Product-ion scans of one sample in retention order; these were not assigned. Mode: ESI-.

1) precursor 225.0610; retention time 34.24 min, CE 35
```text
• 179.0790[100%]
```

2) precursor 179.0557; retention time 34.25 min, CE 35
```text
• 70.9747[5%]
• 87.0313[5%]
• 89.0197[19%]
• 99.0841[4%]
• 113.1247[5%]
• 116.9398[7%]
• 118.9823[13%]
• 130.9755[6%]
• 143.1114[31%]
• 159.0396[6%]
• 161.0415[100%]
```

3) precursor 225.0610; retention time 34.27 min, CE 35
```text
• 179.0091[100%]
```

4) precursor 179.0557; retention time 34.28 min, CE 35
```text
• 89.0639[27%]
• 113.0898[9%]
• 117.1024[9%]
• 118.9723[21%]
• 131.0291[6%]
• 143.1195[33%]
• 149.0515[6%]
• 158.9762[9%]
• 161.1119[100%]
```

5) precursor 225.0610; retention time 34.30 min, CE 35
```text
• 179.0094[100%]
```

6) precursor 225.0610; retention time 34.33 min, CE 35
```text
• 179.0317[100%]
```

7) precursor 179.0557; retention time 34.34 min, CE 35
```text
• 89.0778[20%]
• 113.0768[5%]
• 117.1123[9%]
• 119.0659[16%]
• 131.0232[9%]
• 143.1276[22%]
• 149.0588[6%]
• 159.0889[4%]
• 161.0799[100%]
```

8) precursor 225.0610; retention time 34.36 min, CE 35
```text
• 179.0211[100%]
```

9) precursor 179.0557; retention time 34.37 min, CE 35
```text
• 87.0561[11%]
• 89.0499[26%]
• 101.1125[5%]
• 113.0552[6%]
• 116.9618[6%]
• 119.0229[11%]
• 131.0489[5%]
• 141.0809[5%]
• 143.0890[26%]
• 149.0766[6%]
• 159.0864[7%]
• 160.9996[100%]
```

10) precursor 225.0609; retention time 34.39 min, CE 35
```text
• 178.9800[100%]
```

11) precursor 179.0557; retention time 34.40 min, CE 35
```text
• 87.0835[8%]
• 89.0499[21%]
• 113.0875[8%]
• 117.0148[5%]
• 119.0419[16%]
• 131.0165[12%]
• 143.0851[26%]
• 149.0737[6%]
• 159.0180[9%]
• 160.9996[100%]
```

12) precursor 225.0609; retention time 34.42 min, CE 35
```text
• 179.0700[100%]
```

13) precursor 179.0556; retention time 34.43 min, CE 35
```text
• 87.1184[10%]
• 89.0045[27%]
• 101.0292[5%]
• 113.0054[7%]
• 117.0698[6%]
• 118.9741[17%]
• 125.0021[4%]
• 131.0298[9%]
• 143.0942[28%]
• 159.0594[10%]
• 161.1086[100%]
```

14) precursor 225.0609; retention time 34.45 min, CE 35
```text
• 179.0726[100%]
```

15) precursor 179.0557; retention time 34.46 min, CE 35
```text
• 71.0052[5%]
• 87.0828[11%]
• 88.9839[27%]
• 101.0748[4%]
• 112.9449[8%]
• 117.0663[8%]
• 119.0025[16%]
• 130.9540[8%]
• 141.1584[5%]
• 143.0622[23%]
• 148.9934[8%]
• 159.0504[8%]
• 161.1211[100%]
```

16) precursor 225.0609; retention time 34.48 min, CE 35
```text
• 178.9503[100%]
```

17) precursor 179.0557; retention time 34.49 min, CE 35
```text
• 87.0751[8%]
• 89.0219[19%]
• 117.1139[8%]
• 118.9888[14%]
• 125.0741[5%]
• 131.0135[5%]
• 143.0752[28%]
• 159.0745[7%]
• 160.9939[100%]
```

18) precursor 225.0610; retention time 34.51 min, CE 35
```text
• 179.0055[100%]
```

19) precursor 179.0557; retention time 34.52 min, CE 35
```text
• 87.0840[8%]
• 89.0057[24%]
• 101.0275[4%]
• 113.0270[7%]
• 117.0821[10%]
• 119.1007[10%]
• 131.0914[5%]
• 143.0890[31%]
• 159.0042[12%]
• 161.0370[100%]
```

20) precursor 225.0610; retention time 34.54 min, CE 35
```text
• 179.0963[100%]
```

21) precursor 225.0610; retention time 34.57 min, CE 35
```text
• 178.9480[100%]
```

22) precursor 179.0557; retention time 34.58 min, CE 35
```text
• 89.0284[30%]
• 101.0922[7%]
• 113.1297[4%]
• 117.0606[8%]
• 119.0913[17%]
• 130.9435[5%]
• 140.9818[5%]
• 143.0933[28%]
• 149.0724[8%]
• 159.0048[8%]
• 161.0013[100%]
```

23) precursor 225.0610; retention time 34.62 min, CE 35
```text
• 179.0046[100%]
```

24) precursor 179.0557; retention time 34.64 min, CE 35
```text
• 87.0766[7%]
• 89.0372[27%]
• 117.0748[7%]
• 118.8724[17%]
• 130.9303[6%]
• 143.0242[28%]
• 159.0649[5%]
• 161.1115[100%]
```

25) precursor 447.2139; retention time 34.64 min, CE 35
```text
• 152.9850[100%]
• 171.0416[7%]
• 279.2445[11%]
• 378.1565[6%]
```

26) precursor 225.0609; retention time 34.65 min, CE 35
```text
• 178.9507[100%]
```

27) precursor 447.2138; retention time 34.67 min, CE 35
```text
• 153.0171[100%]
• 171.0643[8%]
• 279.2799[10%]
• 378.0871[5%]
```

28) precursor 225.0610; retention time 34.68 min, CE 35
```text
• 179.0093[100%]
```

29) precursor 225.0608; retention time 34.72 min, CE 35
```text
• 179.0874[100%]
```

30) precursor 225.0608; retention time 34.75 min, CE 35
```text
• 178.9584[100%]
```

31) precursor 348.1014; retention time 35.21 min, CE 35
```text
• 207.0599[100%]
• 304.1193[81%]
```

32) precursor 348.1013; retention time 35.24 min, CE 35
```text
• 207.1279[100%]
• 304.1089[82%]
```

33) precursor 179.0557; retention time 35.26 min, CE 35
```text
• 87.0058[7%]
• 89.0833[20%]
• 118.9913[11%]
• 130.8421[4%]
• 143.0210[21%]
• 159.0262[7%]
• 161.0914[100%]
```

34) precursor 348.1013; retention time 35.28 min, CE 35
```text
• 207.0490[100%]
• 304.1209[80%]
```

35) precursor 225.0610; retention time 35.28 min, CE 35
```text
• 179.0236[100%]
• 207.0250[4%]
```

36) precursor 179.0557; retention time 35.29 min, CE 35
```text
• 86.9496[6%]
• 89.0567[19%]
• 117.1107[7%]
• 118.9531[13%]
• 130.9452[5%]
• 143.0099[20%]
• 159.1363[7%]
• 161.0650[100%]
```

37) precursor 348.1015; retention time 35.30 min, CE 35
```text
• 207.0527[100%]
• 304.0668[81%]
```

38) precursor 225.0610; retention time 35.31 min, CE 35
```text
• 178.9885[100%]
```

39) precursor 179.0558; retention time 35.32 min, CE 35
```text
• 86.9777[10%]
• 89.0057[24%]
• 113.0677[6%]
• 117.0059[10%]
• 119.0245[12%]
• 131.0713[5%]
• 143.0988[25%]
• 158.9941[8%]
• 161.0691[100%]
```

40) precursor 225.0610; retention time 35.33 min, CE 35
```text
• 178.9963[100%]
```

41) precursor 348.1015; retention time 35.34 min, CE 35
```text
• 207.0532[100%]
• 304.0856[86%]
```

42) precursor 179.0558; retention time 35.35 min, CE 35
```text
• 86.9895[9%]
• 89.0468[28%]
• 101.1184[5%]
• 113.0311[7%]
• 117.0353[10%]
• 118.9790[21%]
• 131.0238[8%]
• 141.0263[5%]
• 143.0165[35%]
• 149.0840[5%]
• 159.0098[8%]
• 160.9935[100%]
```

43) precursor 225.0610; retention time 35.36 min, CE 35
```text
• 178.9895[100%]
```

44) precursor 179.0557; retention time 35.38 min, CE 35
```text
• 87.0507[11%]
• 89.0215[19%]
• 101.0430[4%]
• 113.0655[5%]
• 117.0328[6%]
• 118.9898[13%]
• 125.0615[5%]
• 140.9576[5%]
• 143.0994[26%]
• 159.0939[6%]
• 161.0582[100%]
```

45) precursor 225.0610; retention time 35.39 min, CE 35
```text
• 178.9844[100%]
```

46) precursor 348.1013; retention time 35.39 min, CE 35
```text
• 207.0625[100%]
• 304.1188[79%]
```

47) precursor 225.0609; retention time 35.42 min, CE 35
```text
• 179.0474[100%]
```

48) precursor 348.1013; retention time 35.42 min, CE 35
```text
• 207.0695[100%]
• 304.0413[80%]
```

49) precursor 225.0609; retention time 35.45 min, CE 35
```text
• 179.0650[100%]
```

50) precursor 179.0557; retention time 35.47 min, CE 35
```text
• 87.0423[10%]
• 89.0224[21%]
• 113.0662[6%]
• 117.0856[7%]
• 118.9621[12%]
• 131.1178[8%]
• 141.0440[4%]
• 143.0547[19%]
• 158.9684[10%]
• 161.0329[100%]
```

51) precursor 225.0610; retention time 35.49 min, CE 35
```text
• 179.0708[100%]
```

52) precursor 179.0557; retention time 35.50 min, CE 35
```text
• 87.0943[10%]
• 89.0361[26%]
• 101.1384[6%]
• 113.0377[5%]
• 117.0689[8%]
• 118.9575[15%]
• 125.1661[5%]
• 131.0025[9%]
• 143.0814[30%]
• 149.0126[5%]
• 158.9773[6%]
• 160.9921[100%]
```

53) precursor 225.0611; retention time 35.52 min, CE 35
```text
• 179.0817[100%]
```

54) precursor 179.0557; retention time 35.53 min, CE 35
```text
• 59.0797[5%]
• 87.0837[6%]
• 88.9269[28%]
• 101.0717[6%]
• 113.1276[7%]
• 116.9647[4%]
• 119.0121[17%]
• 131.0073[10%]
• 141.1490[6%]
• 143.1131[34%]
• 148.9913[6%]
• 158.9660[11%]
• 161.0757[100%]
```

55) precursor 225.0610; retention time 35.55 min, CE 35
```text
• 179.0137[100%]
```

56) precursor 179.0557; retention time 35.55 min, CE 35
```text
• 86.9933[8%]
• 89.1085[20%]
• 101.0268[5%]
• 113.1255[5%]
• 117.0526[7%]
• 118.9956[15%]
• 143.0759[29%]
• 149.1195[5%]
• 159.1114[9%]
• 161.0789[100%]
```

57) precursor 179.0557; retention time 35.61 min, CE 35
```text
• 87.1123[9%]
• 88.9795[23%]
• 101.0925[5%]
• 113.0589[8%]
• 116.9443[6%]
• 119.0502[14%]
• 125.0675[6%]
• 131.0466[6%]
• 141.0282[5%]
• 143.1063[27%]
• 159.1073[11%]
• 161.1345[100%]
```

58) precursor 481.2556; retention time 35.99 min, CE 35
```text
• 153.0212[15%]
• 227.0734[4%]
• 245.0384[100%]
• 253.1799[14%]
```

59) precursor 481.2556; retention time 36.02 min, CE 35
```text
• 153.0183[15%]
• 227.0161[4%]
• 245.0643[100%]
• 253.2085[14%]
```

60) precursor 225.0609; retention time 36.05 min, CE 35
```text
• 179.0142[100%]
```

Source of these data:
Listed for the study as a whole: Jatropha curcas, blank sample
MS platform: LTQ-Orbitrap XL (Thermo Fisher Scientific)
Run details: organism: Jatropha curcas; isolate: KDRI2022_SE15_JC0002; tissue: fruit; dev stage: stage 2
Data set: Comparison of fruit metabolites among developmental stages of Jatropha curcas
